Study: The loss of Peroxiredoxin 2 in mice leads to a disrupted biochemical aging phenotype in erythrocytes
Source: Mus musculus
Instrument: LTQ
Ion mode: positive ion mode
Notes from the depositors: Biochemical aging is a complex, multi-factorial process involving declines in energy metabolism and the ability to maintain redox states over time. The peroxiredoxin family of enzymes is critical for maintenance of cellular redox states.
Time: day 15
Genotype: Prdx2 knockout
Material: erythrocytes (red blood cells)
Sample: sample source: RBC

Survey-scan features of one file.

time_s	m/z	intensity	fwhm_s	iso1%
319	188.2	2.0e4	11	-
319	616.4	2.0e4	9	-
319	577.8	1.8e4	4	-
319	692.0	1.7e4	7	-
319	583.4	1.7e4	7	-
319	589.3	1.6e4	6	-
320	440.1	6.5e4	8	-
320	792.4	5.9e4	12	-
320	201.0	5.4e4	14	-
320	480.0	5.0e4	7	-
320	727.2	3.8e4	2	-
320	831.2	3.8e4	2	-
320	857.3	2.9e4	8	-
320	527.2	1.8e4	3	-
320	588.3	1.5e4	5	-
320	390.4	5.2e4	12	-
320	750.3	4.3e4	7	63
320	702.3	4.0e4	12	-
320	690.4	3.4e4	4	-
320	672.4	2.6e4	2	-
320	803.8	2.4e4	3	-
320	654.2	2.2e4	2	-
320	659.3	2.1e4	3	-
320	680.9	2.1e4	2	-
320	839.1	1.6e4	3	-
320	587.4	1.4e4	5	-
320	569.0	1.3e4	3	-
320	118.2	9.8e3	4	-
321	292.1	6.2e4	3	-
321	245.2	4.3e4	10	-
321	285.3	4.0e4	3	-
321	703.4	3.9e4	6	-
321	506.2	3.6e4	3	-
321	510.2	3.6e4	6	-
321	511.3	2.9e4	6	-
321	815.4	2.7e4	3	-
321	797.8	2.7e4	6	-
321	574.2	2.7e4	2	-
321	608.3	2.4e4	5	-
321	499.2	2.4e4	4	-
321	761.2	1.8e4	6	-
321	771.5	1.6e4	2	-
321	508.4	1.2e4	2	-
321	412.1	6.8e4	10	-
321	500.1	5.3e4	3	36
321	744.5	1.8e4	4	-
321	158.2	1.8e4	5	-
321	842.7	1.4e4	3	-
321	191.1	1.2e4	3	-
321	756.3	6.7e4	3	39
321	407.4	6.0e4	23	-
321	422.1	3.2e4	19	-
321	801.4	3.0e4	5	62
321	538.2	2.7e4	6	-
321	240.2	2.5e4	20	-
321	818.3	2.5e4	4	-
321	799.6	2.4e4	4	-
321	732.6	2.1e4	7	-
321	683.6	2.0e4	5	-
321	609.3	2.0e4	3	-
321	662.3	1.7e4	3	-
322	101.2	6.8e4	46	-
322	438.0	6.4e4	2	-
322	299.3	6.2e4	17	-
322	668.7	5.2e4	2	44
322	349.3	4.4e4	2	-
322	638.6	4.3e4	4	-
322	784.5	4.2e4	8	-
322	453.4	4.2e4	9	-
322	462.3	4.1e4	5	-
322	780.4	2.9e4	6	-
322	739.3	2.6e4	6	-
322	689.2	2.2e4	4	-
322	636.3	2.1e4	3	-
322	610.2	1.5e4	3	-
322	379.3	5.9e4	2	-
322	343.3	5.1e4	6	-
322	203.1	4.9e4	31	-
322	316.2	4.6e4	15	-
322	705.6	4.1e4	8	-
322	317.2	4.1e4	6	-
322	388.2	3.5e4	22	-
322	787.4	2.6e4	5	-
322	282.2	2.4e4	6	-
322	481.2	2.1e4	8	-
322	605.4	2.1e4	5	-
322	496.9	1.6e4	2	-
322	754.4	1.4e4	3	-
322	613.2	1.2e4	2	-
323	287.2	5.9e4	2	-
323	271.2	5.4e4	2	-
323	774.5	4.1e4	9	-
323	241.2	3.7e4	8	-
323	630.0	2.6e4	3	-
323	807.4	2.1e4	4	-
323	776.4	1.9e4	4	-
323	532.1	4.4e4	2	-
323	620.4	3.5e4	3	-
323	576.3	2.4e4	3	-
323	797.5	2.3e4	6	-
323	788.3	2.3e4	11	-
323	179.2	2.2e4	5	-
323	541.2	2.1e4	7	-
323	577.4	2.1e4	3	-
323	819.6	2.1e4	3	-
323	723.8	2.0e4	3	-
323	564.3	2.0e4	9	-
323	867.7	1.6e4	2	-
323	222.1	1.5e4	4	-
323	446.3	3.8e4	3	-
323	124.2	3.7e4	17	-
323	805.4	3.7e4	8	-
323	829.2	3.7e4	4	-
323	701.7	3.3e4	3	-
323	790.4	3.1e4	7	-
323	537.2	2.9e4	4	-
323	707.0	2.8e4	12	-
323	178.2	2.8e4	14	-
323	767.4	2.2e4	7	-
323	761.7	2.1e4	8	-
323	218.1	2.0e4	14	-
323	248.2	1.5e4	11	-
323	674.5	1.5e4	4	-
324	717.6	5.6e4	1	-
324	152.2	5.6e4	25	-
324	742.5	5.2e4	8	47
324	447.2	5.0e4	8	-
324	239.2	3.8e4	15	-
324	393.2	3.7e4	9	-
324	114.2	3.1e4	23	-
324	889.0	3.1e4	4	-
324	537.4	3.0e4	5	-
324	698.3	2.9e4	2	-
324	711.7	2.7e4	4	-
324	704.3	2.7e4	10	-
324	450.9	2.4e4	4	-
324	638.0	2.2e4	7	-
324	231.2	1.9e4	17	-
324	729.6	1.9e4	4	-
324	155.1	1.8e4	6	-
324	692.4	1.7e4	2	-
324	677.5	1.2e4	4	-
324	236.1	4.5e4	2	-
324	264.2	3.9e4	2	-
324	835.7	3.7e4	3	-
324	490.2	3.0e4	7	-
324	333.3	2.9e4	3	-
324	843.5	2.8e4	5	-
324	887.5	2.8e4	3	-
324	688.3	2.3e4	4	-
324	621.5	2.0e4	5	-
324	663.1	2.0e4	3	-
324	695.2	1.6e4	4	-
325	804.5	5.9e4	5	-
325	519.5	4.9e4	5	-
325	269.3	3.5e4	20	-
325	846.4	2.8e4	5	-
325	791.5	2.2e4	5	-
325	872.2	2.2e4	4	-
325	738.4	1.8e4	6	-
325	874.7	1.6e4	2	-
325	189.1	1.4e4	2	-
325	410.2	6.9e4	7	-
325	488.2	4.3e4	4	-
325	539.3	3.9e4	4	-
325	268.2	3.3e4	11	-
325	514.3	2.9e4	9	-
325	858.5	2.5e4	7	-
325	182.2	2.4e4	15	-
325	747.6	2.3e4	5	-
325	494.3	2.1e4	8	-
325	821.9	2.0e4	4	-
325	275.4	1.8e4	6	-
325	868.5	1.4e4	4	-
325	705.2	3.2e4	3	-
325	825.3	2.8e4	4	-
325	852.7	2.6e4	3	-
325	711.4	2.5e4	4	-
325	798.5	2.0e4	4	-
325	759.4	1.7e4	3	-
325	600.3	1.7e4	4	-
325	684.0	1.1e4	3	-
326	445.2	6.4e4	5	-
326	443.4	6.2e4	5	-
326	435.1	5.9e4	2	-
326	434.2	5.3e4	4	-
326	285.2	4.8e4	5	-
326	889.4	3.0e4	3	-
326	404.6	3.0e4	4	-
326	696.3	2.5e4	11	-
326	734.6	2.4e4	3	-
326	905.9	2.3e4	2	-
326	849.1	2.1e4	4	-
326	624.3	1.4e4	4	-
326	192.2	1.4e4	3	-
326	177.0	1.2e4	3	-
326	881.9	1.2e4	3	-
326	824.1	2.6e4	5	-
326	612.4	2.4e4	2	-
326	646.5	2.2e4	4	-
326	852.0	1.8e4	3	-
326	873.4	1.8e4	2	-
326	438.3	6.6e4	2	-
326	772.5	6.1e4	4	-
326	263.3	5.8e4	1	-
326	461.3	4.8e4	2	-
326	439.4	3.8e4	5	-
326	898.5	3.6e4	1	-
326	536.2	2.9e4	5	-
326	859.4	2.2e4	6	-
326	613.4	1.7e4	3	-
326	559.2	1.7e4	2	-
326	660.6	1.6e4	3	-
327	811.4	5.1e4	2	-
327	409.2	4.5e4	5	-
327	815.5	4.2e4	3	-
327	725.4	4.0e4	3	-
327	771.6	3.7e4	2	-
327	779.4	3.2e4	18	-
327	695.9	3.0e4	2	-
327	841.5	2.7e4	2	-
327	558.1	2.6e4	3	-
327	788.4	2.5e4	3	-
327	491.4	2.3e4	16	-
327	518.4	1.8e4	2	-
327	670.3	1.6e4	3	-
327	562.4	1.3e4	6	-
327	723.5	5.6e4	2	-
327	486.2	5.6e4	2	-
327	794.4	5.4e4	3	-
327	854.5	4.2e4	2	56
327	727.5	4.0e4	2	69
327	833.4	3.0e4	4	-
327	437.2	2.9e4	9	-
327	616.0	2.7e4	5	-
327	690.1	2.1e4	4	-
327	733.5	1.9e4	3	-
327	701.6	1.8e4	2	-
327	761.1	1.4e4	3	-
328	379.2	6.4e4	2	-
328	681.9	5.8e4	2	-
328	553.5	4.8e4	4	-
328	683.6	4.3e4	2	62
328	773.5	3.7e4	4	-
328	639.4	3.6e4	3	-
328	647.0	3.5e4	3	-
328	533.4	3.2e4	7	-
328	637.3	2.8e4	3	-
328	992.6	2.8e4	2	-
328	822.7	2.7e4	3	-
328	800.4	2.4e4	3	-
328	633.6	2.4e4	9	-
328	903.8	2.1e4	3	-
328	866.6	2.1e4	4	-
328	885.8	2.1e4	3	-
328	850.2	1.8e4	6	-
328	853.0	1.8e4	3	-
328	641.6	1.5e4	2	-
328	551.4	6.9e4	2	-
328	834.5	6.5e4	6	-
328	741.3	5.6e4	4	-
328	595.5	5.3e4	3	-
328	550.3	4.9e4	4	-
328	168.1	4.1e4	6	-
328	490.4	3.2e4	3	-
328	196.1	3.2e4	4	-
328	853.7	2.6e4	4	-
328	761.6	2.5e4	5	-
328	808.0	2.4e4	5	-
328	890.3	2.3e4	8	-
328	909.4	1.9e4	2	-
328	864.5	1.7e4	3	-
328	752.4	6.5e4	7	-
328	147.2	4.0e4	21	-
328	404.2	3.9e4	5	-
328	701.3	2.6e4	3	-
328	775.9	2.1e4	5	-
328	581.4	2.1e4	3	-
328	493.5	2.0e4	7	-
328	689.6	1.5e4	4	-
328	222.2	1.3e4	5	-
328	131.2	1.3e4	8	-
329	321.2	7.0e4	4	-
329	628.3	6.8e4	2	-
329	449.4	5.3e4	9	-
329	364.1	4.4e4	5	-
329	736.3	4.2e4	2	-
329	651.3	4.1e4	14	-
329	738.3	3.4e4	5	50
329	608.0	2.9e4	5	-
329	745.5	2.6e4	8	-
329	625.6	2.2e4	6	-
329	669.8	1.9e4	3	-
329	618.5	1.7e4	4	-
329	509.4	3.8e4	3	-
329	483.4	3.8e4	3	-
329	718.2	3.6e4	2	-
329	646.0	3.3e4	6	-
329	881.1	3.1e4	4	-
329	452.2	3.1e4	19	-
329	993.3	2.3e4	6	-
329	557.4	2.3e4	3	-
329	750.3	2.1e4	2	-
329	556.2	1.9e4	4	-
329	786.5	1.9e4	4	-
329	535.5	1.8e4	4	-
329	294.2	1.7e4	2	-
329	593.3	1.5e4	3	-
329	587.4	1.1e4	2	-
330	505.3	5.3e4	3	-
330	513.2	3.3e4	6	-
330	672.9	2.7e4	4	-
330	554.4	2.3e4	4	-
330	748.7	1.9e4	5	-
330	328.1	6.3e4	11	-
330	830.6	6.2e4	2	-
330	778.4	5.9e4	8	-
330	850.5	3.5e4	2	67
330	672.5	3.1e4	9	-
330	846.3	2.9e4	4	-
330	623.3	2.8e4	9	-
330	604.4	2.7e4	5	61
330	683.8	2.7e4	5	-
330	579.3	2.3e4	3	-
330	798.7	1.9e4	3	-
330	799.6	1.8e4	3	-
330	695.1	1.6e4	5	-
330	901.7	1.6e4	7	-
330	289.2	1.4e4	4	-
330	715.1	1.2e4	5	-
330	453.4	4.7e4	6	-
330	607.4	4.1e4	2	-
330	517.5	3.4e4	4	-
330	652.3	2.9e4	6	-
330	228.2	2.7e4	5	-
330	575.4	2.3e4	5	-
330	726.1	2.2e4	2	-
330	876.4	2.2e4	5	-
330	697.5	2.1e4	4	-
330	624.5	1.9e4	3	-
330	840.4	1.9e4	3	-
330	692.4	1.8e4	2	-
330	241.2	1.7e4	7	-
331	519.3	7.0e4	2	-
331	744.4	3.3e4	7	-
331	560.3	2.9e4	4	42
331	230.2	2.3e4	5	-
331	785.2	2.2e4	3	-
331	218.1	2.2e4	6	-
331	848.9	2.2e4	2	-
331	730.5	1.9e4	9	-
331	242.3	1.8e4	7	-
331	193.1	1.5e4	5	-
331	476.2	7.1e4	2	-
331	516.4	3.4e4	2	-
331	720.1	2.8e4	3	-
331	780.3	2.6e4	6	-
331	488.4	2.2e4	4	-
331	748.5	1.7e4	7	-
331	540.1	1.7e4	5	-
331	565.4	1.4e4	3	-
332	694.5	3.1e4	4	-
332	710.3	3.0e4	5	-
332	534.4	1.8e4	4	-
332	839.4	1.7e4	10	-
332	702.4	1.6e4	3	-
332	878.7	1.2e4	3	-
332	791.4	7.0e4	3	-
332	434.4	6.6e4	6	-
332	636.5	5.0e4	2	-
332	754.4	3.8e4	4	-
332	306.4	3.6e4	4	-
332	580.3	3.2e4	2	-
332	638.5	3.2e4	5	-
332	819.6	2.8e4	4	-
332	600.5	2.7e4	3	-
332	760.9	2.7e4	3	-
332	875.8	2.6e4	2	-
332	780.6	2.1e4	7	-
332	732.5	1.8e4	2	-
332	626.7	1.5e4	4	-
332	211.2	1.5e4	4	-
332	216.2	1.4e4	5	-
332	679.4	6.8e4	2	-
332	594.4	6.1e4	3	37
332	634.5	4.8e4	3	-
332	888.2	4.8e4	9	85
332	315.2	3.7e4	4	-
332	644.4	3.6e4	3	-
332	457.3	3.0e4	3	-
332	797.3	3.0e4	4	-
332	611.9	2.5e4	5	-
332	852.7	2.4e4	5	72
332	572.5	2.3e4	2	-
332	849.5	2.3e4	2	-
332	891.4	2.3e4	2	-
332	711.8	2.2e4	2	-
332	676.5	2.2e4	6	-
332	880.0	2.2e4	5	-
332	878.3	2.1e4	3	-
